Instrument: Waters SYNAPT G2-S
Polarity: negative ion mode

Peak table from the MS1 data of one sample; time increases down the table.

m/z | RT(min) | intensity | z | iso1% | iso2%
181.051 | 1.98 | 9.2e3 | - | - | -
227.140 | 1.98 | 4.0e3 | - | - | -
222.078 | 1.98 | 1.6e3 | - | - | -
144.045 | 1.98 | 1.0e3 | - | - | -
138.056 | 2.04 | 9.1e3 | - | - | -
281.113 | 2.04 | 2.0e3 | - | - | -
172.991 | 2.04 | 1.3e3 | - | - | -
500.279 | 2.04 | 8.7e2 | - | - | -
117.055 | 2.04 | 8.5e2 | - | - | -
434.130 | 2.12 | 1.0e3 | - | - | -
212.002 | 2.12 | 9.6e2 | - | - | -
178.051 | 2.26 | 2.6e3 | - | - | -
293.077 | 2.26 | 1.8e3 | - | - | -
571.290 | 2.26 | 8.1e2 | 1 | 41 | -
172.098 | 2.64 | 1.5e4 | - | - | -
207.012 | 2.64 | 7.3e3 | - | - | -
130.087 | 2.64 | 7.1e3 | - | - | -
240.085 | 2.64 | 4.3e3 | - | - | -
447.094 | 2.72 | 8.3e2 | - | - | -
333.008 | 2.78 | 1.2e3 | - | - | -
206.082 | 2.86 | 9.5e3 | - | - | -
229.941 | 2.98 | 3.5e3 | - | - | -
248.961 | 3.11 | 3.3e3 | - | - | -
146.961 | 3.11 | 1.0e3 | - | - | -
180.973 | 3.19 | 1.5e3 | - | - | -
337.039 | 3.25 | 4.4e3 | - | - | -
144.045 | 3.25 | 3.0e3 | - | - | -
165.979 | 3.38 | 4.1e3 | - | - | -
130.966 | 3.38 | 2.1e3 | - | - | -
187.098 | 3.58 | 3.7e3 | - | - | -
209.080 | 3.58 | 3.3e3 | - | - | -
349.003 | 3.58 | 1.1e3 | - | - | -
397.861 | 3.58 | 8.8e2 | - | - | -
321.044 | 3.66 | 3.6e4 | 1 | 15 | 3
343.026 | 3.66 | 2.2e3 | - | - | -
389.032 | 3.66 | 1.0e3 | - | - | -
195.913 | 3.79 | 1.4e3 | - | - | -
384.936 | 3.99 | 1.2e3 | - | - | -
351.055 | 4.05 | 1.1e3 | - | - | -
239.903 | 4.18 | 2.8e3 | - | - | -
